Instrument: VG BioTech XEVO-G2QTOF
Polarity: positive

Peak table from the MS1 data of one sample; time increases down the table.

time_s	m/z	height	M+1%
531	195.991	1.3e2	-
531	91.502	2.2e2	13
531	449.106	2.1e2	-
531	190.958	1.5e2	-
532	227.203	1.5e2	-
532	90.507	3.5e2	-
532	353.204	1.3e2	-
533	139.991	2.6e2	-
533	156.988	2.2e2	-
533	140.995	1.6e2	-
533	223.988	2.1e2	-
533	142.124	1.5e2	-
533	188.959	2.4e2	-
533	355.095	1.5e2	-
533	94.043	2.6e2	-
534	110.019	2.5e2	-
534	176.093	1.5e2	-
534	94.046	1.4e2	-
534	141.986	1.1e2	-
534	251.140	1.8e2	-
534	223.989	2.1e2	-
534	182.960	1.5e2	-
535	227.201	1.4e2	-
535	101.072	1.2e2	-
535	113.016	2.7e2	-
535	110.020	2.1e2	-
535	353.214	1.2e2	-
535	113.013	2.2e2	-
535	148.058	1.8e2	-
535	186.957	1.3e2	-
536	141.983	2.1e2	-
536	281.249	1.8e2	-
536	156.988	1.4e2	-
536	335.191	1.3e2	-
537	449.108	2.1e2	-
537	160.097	2.0e2	-
537	223.986	1.2e2	-
537	297.240	2.8e2	-
537	141.982	2.1e2	-
537	158.987	1.7e2	-
537	147.927	1.1e2	-
538	156.987	1.6e2	-
538	176.088	1.2e2	-
538	279.231	2.9e2	-
538	186.978	2.8e2	-
538	158.959	2.5e2	-
538	335.200	1.6e2	-
538	147.931	1.6e2	-
540	94.043	2.5e2	-
540	188.955	2.1e2	-
540	227.197	1.5e2	-
540	140.991	1.2e2	-
540	251.202	1.1e2	-
540	102.035	1.6e2	-
541	139.984	2.9e2	-
541	342.297	1.3e2	-
541	182.964	1.1e2	-
541	148.059	1.9e2	-
541	353.087	1.3e2	-
541	112.521	1.2e2	-
541	130.049	1.7e2	-
541	147.927	1.5e2	-
541	113.020	1.2e2	-
541	141.985	1.1e2	-
541	329.245	1.1e2	-
541	190.958	1.7e2	-
541	279.236	1.7e2	-
541	511.196	1.1e2	-
541	251.135	1.1e2	-
542	449.114	1.6e2	-
542	381.071	1.2e2	-
542	113.016	2.8e2	-
542	223.996	1.2e2	-
542	94.047	1.1e2	-
542	94.044	1.8e2	-
542	160.096	1.6e2	-
542	195.997	1.5e2	-
542	109.521	1.3e2	-
542	149.930	1.2e2	-
543	223.988	2.3e2	-
543	297.239	2.1e2	-
543	224.164	1.3e2	-
543	160.981	1.2e2	-
543	143.958	1.2e2	-
543	91.503	2.7e2	-
543	156.991	1.5e2	-
543	186.957	1.5e2	-
543	115.964	1.1e2	-
543	174.956	1.2e2	-
544	99.513	1.1e2	-
544	297.244	2.8e2	-
544	110.022	1.7e2	-
544	255.230	1.2e2	-
544	225.181	1.4e2	-
545	186.981	2.8e2	-
545	281.252	1.5e2	-
545	190.958	1.8e2	-
545	195.993	1.7e2	-
545	284.332	1.8e2	-
545	355.107	1.7e2	-
545	188.959	1.4e2	-
545	156.991	1.4e2	-
546	478.290	2.0e2	-
546	284.337	1.5e2	-
546	241.217	1.2e2	-
547	113.019	2.2e2	-
547	449.111	1.7e2	-
547	102.032	1.2e2	-
547	520.339	1.9e2	-
547	255.233	1.4e2	-
547	195.996	1.4e2	-
547	114.019	1.2e2	-
548	112.518	3.0e2	-
548	158.963	2.4e2	-
548	148.059	1.6e2	-
548	284.908	1.4e2	-
548	297.240	1.6e2	-
549	279.231	1.8e2	-
549	335.198	1.5e2	-
549	520.346	1.7e2	-
549	148.061	1.7e2	-
549	213.185	1.5e2	-
549	131.535	1.3e2	-
549	176.089	1.5e2	-
549	139.983	1.5e2	-
549	165.981	1.4e2	-
550	223.985	1.8e2	-
550	160.099	1.6e2	-
551	140.996	2.0e2	-
551	94.046	1.5e2	-
551	381.085	1.1e2	-
551	130.051	1.8e2	-
551	200.202	1.4e2	-
551	251.140	2.0e2	-
552	223.989	2.4e2	-
552	149.927	2.3e2	-
552	147.930	1.9e2	-
552	110.020	2.2e2	-
552	284.913	1.2e2	-
553	113.016	3.7e2	-
553	141.983	2.2e2	-
553	241.219	1.6e2	-
553	355.106	1.5e2	-
553	142.123	2.2e2	-
553	281.249	1.7e2	-
553	94.045	1.7e2	-
553	255.234	1.4e2	-
553	297.234	1.4e2	-
554	102.033	2.0e2	-
554	101.071	1.5e2	-
555	158.958	2.1e2	-
555	335.200	1.5e2	-
555	251.138	1.4e2	-
555	142.119	1.6e2	-
555	130.050	1.5e2	-
555	158.986	1.2e2	-
555	223.986	2.1e2	-
555	297.244	1.4e2	-
555	186.982	3.2e2	-
555	284.915	1.4e2	-
555	353.205	1.5e2	-
555	149.931	1.4e2	-
555	241.210	1.2e2	-
556	281.250	1.7e2	-
556	355.105	1.6e2	-
556	148.060	1.3e2	-
556	131.532	2.4e2	-
556	449.101	1.8e2	-
556	284.910	1.3e2	-
556	160.098	1.3e2	-
557	132.530	1.8e2	-
557	223.989	2.5e2	-
558	140.990	1.8e2	-
558	195.994	1.2e2	-
558	158.963	2.3e2	-
558	190.956	1.5e2	-
558	342.303	1.2e2	-
558	169.976	1.5e2	-
558	241.220	1.5e2	-
558	153.127	1.3e2	-
559	151.035	1.2e2	-
559	393.053	1.7e2	-
559	355.097	1.6e2	-
561	255.234	2.3e2	-
561	90.511	1.7e2	-
561	188.960	1.4e2	-
561	326.373	1.2e2	-
561	94.046	2.0e2	-
561	149.931	1.6e2	-
562	94.547	1.3e2	-
562	186.985	2.9e2	-
562	142.121	1.7e2	-
562	190.959	1.6e2	-
562	102.033	1.2e2	-
563	99.512	1.4e2	-
563	186.980	2.9e2	-
563	148.062	2.4e2	-
564	163.044	2.0e2	-
564	449.097	1.9e2	-
564	156.989	1.5e2	-
564	335.210	1.2e2	-
564	101.071	1.3e2	-
564	335.193	1.1e2	-
564	355.104	2.1e2	-
564	110.023	1.6e2	-
564	147.930	1.6e2	-
564	91.506	1.5e2	-
565	342.300	1.2e2	-
565	113.017	3.6e2	-
565	112.518	2.5e2	-
565	158.961	2.3e2	-
565	279.235	2.1e2	-
565	195.995	1.4e2	-
566	140.992	1.2e2	-
566	449.104	1.7e2	-
566	182.962	1.5e2	-
566	163.036	2.7e2	-
566	114.016	1.3e2	-
566	355.094	1.2e2	-
566	353.084	1.3e2	-
566	223.991	1.8e2	-
566	156.991	1.5e2	-
567	141.982	1.9e2	-
567	355.112	1.8e2	-
567	153.126	1.1e2	-
568	149.928	1.2e2	-
568	90.508	3.0e2	-
568	147.929	1.9e2	-
568	255.231	1.8e2	-
568	151.035	1.4e2	-
568	109.521	1.2e2	-
568	101.070	1.2e2	-
568	188.956	1.7e2	-
568	131.532	2.3e2	-
568	158.960	1.4e2	-
569	110.019	2.5e2	-
569	295.226	1.5e2	-
569	353.089	1.3e2	-
569	381.076	1.2e2	-
569	281.247	1.5e2	-
569	102.036	1.1e2	-
572	279.231	2.5e2	-
572	381.083	1.5e2	-
572	132.530	1.2e2	-
572	165.980	1.2e2	-
572	142.125	1.2e2	-
572	140.997	1.7e2	-
572	281.252	1.3e2	-
573	147.931	1.9e2	-
573	190.960	1.3e2	-
573	176.088	1.2e2	-
573	141.987	1.3e2	-
573	91.504	3.1e2	-
573	648.212	1.1e2	-
574	186.981	3.7e2	-
574	130.052	2.4e2	-
574	90.500	1.9e2	-
574	255.231	2.8e2	-
574	142.122	1.8e2	-
574	141.980	1.4e2	-
574	284.915	1.9e2	-
574	354.418	1.2e2	-
575	112.514	1.8e2	-
575	160.982	1.3e2	-
575	165.985	1.5e2	-
575	281.252	2.1e2	-
575	223.990	2.1e2	-
576	131.533	2.2e2	-
576	188.958	1.6e2	-
576	153.125	1.6e2	-
576	163.035	3.6e2	-
576	130.048	2.5e2	-
576	176.088	1.2e2	-
576	140.995	2.3e2	-
576	160.097	2.0e2	-
577	281.243	1.7e2	-
577	130.051	1.6e2	-
577	110.020	2.5e2	-
577	449.114	2.3e2	-
577	355.417	2.1e2	-
577	158.984	1.4e2	-
577	224.162	1.1e2	-
577	112.517	2.5e2	-
577	297.243	2.2e2	-
577	449.100	2.0e2	-
577	173.128	1.3e2	-
577	151.033	1.3e2	-
578	148.060	1.5e2	-
578	147.928	1.4e2	-
578	174.957	1.2e2	-
578	149.932	1.4e2	-
578	156.992	2.1e2	-
578	142.125	1.6e2	-
578	355.111	1.8e2	-
579	223.986	1.6e2	-
579	195.995	1.5e2	-
579	354.412	2.7e2	-
579	190.956	1.4e2	-
580	182.959	1.4e2	-
580	160.097	1.3e2	-
580	188.958	1.8e2	-
582	113.016	3.5e2	-
582	110.020	2.8e2	-
582	94.044	2.7e2	-
582	381.084	1.5e2	-
582	131.531	1.7e2	-
582	227.205	1.3e2	-
582	163.040	3.6e2	-
582	141.986	1.6e2	-
583	90.509	2.8e2	-
583	148.058	1.8e2	-
583	176.090	1.6e2	-
583	171.152	1.3e2	-
583	188.953	1.6e2	-
583	355.102	1.5e2	-
583	143.958	1.6e2	-
583	142.117	1.3e2	-
583	255.229	3.0e2	-
583	281.248	1.8e2	-
583	147.929	1.6e2	-
584	131.534	2.2e2	-
584	279.232	2.0e2	-
584	255.233	2.7e2	-
584	113.018	2.2e2	-
584	449.099	1.8e2	-
584	114.016	1.4e2	-
584	101.071	2.0e2	-
585	151.035	1.5e2	-
585	283.262	1.3e2	-
585	156.990	1.9e2	-
585	131.532	2.2e2	-
585	158.961	2.2e2	-
586	148.062	2.2e2	-
586	255.237	2.1e2	-
586	130.050	1.9e2	-
586	142.125	1.6e2	-
586	140.997	1.4e2	-
586	190.961	1.3e2	-
586	355.094	1.3e2	-
587	163.041	2.8e2	-
587	449.111	1.8e2	-
587	91.503	3.0e2	-
587	255.231	2.8e2	-
587	149.932	1.4e2	-
588	256.914	1.3e2	-
588	449.103	1.9e2	-
588	151.036	1.8e2	-
588	251.134	1.2e2	-
588	176.089	2.3e2	-
588	141.983	2.0e2	-
589	251.141	1.7e2	-
589	224.166	1.6e2	-
589	381.076	1.5e2	-
589	353.085	1.4e2	-
589	156.996	1.3e2	-
589	449.114	1.6e2	-
589	190.956	1.5e2	-
589	354.406	1.1e2	-
589	113.016	3.1e2	-
589	153.126	1.4e2	-
590	281.247	2.2e2	-
590	158.962	2.0e2	-
590	496.333	1.8e2	-
590	283.269	1.5e2	-
590	91.501	2.4e2	-
590	148.059	2.3e2	-
590	141.985	1.5e2	-
590	255.230	3.2e2	22
590	160.096	1.9e2	-
590	143.958	1.9e2	-
590	284.912	1.6e2	-
591	286.912	1.1e2	-
592	91.505	3.0e2	-
592	142.123	2.5e2	-
592	141.978	1.5e2	-
592	190.958	1.5e2	-
592	188.957	1.4e2	-
593	101.072	2.0e2	-
593	130.051	1.8e2	-
593	147.928	1.4e2	-
593	94.046	1.9e2	-
593	496.343	1.8e2	-
593	101.069	1.2e2	-
593	142.118	1.1e2	-
593	190.953	1.4e2	-
594	449.104	1.6e2	-
594	255.231	2.2e2	-
594	158.959	1.8e2	-
594	85.075	1.1e2	-
594	110.019	1.7e2	-
594	91.500	1.5e2	-
594	223.987	2.6e2	-
595	281.250	1.8e2	-
595	160.092	1.3e2	-
595	188.955	1.6e2	-
595	195.994	1.5e2	-
595	449.112	1.3e2	-
595	158.963	1.6e2	-
595	91.504	2.5e2	-
596	355.093	1.5e2	-
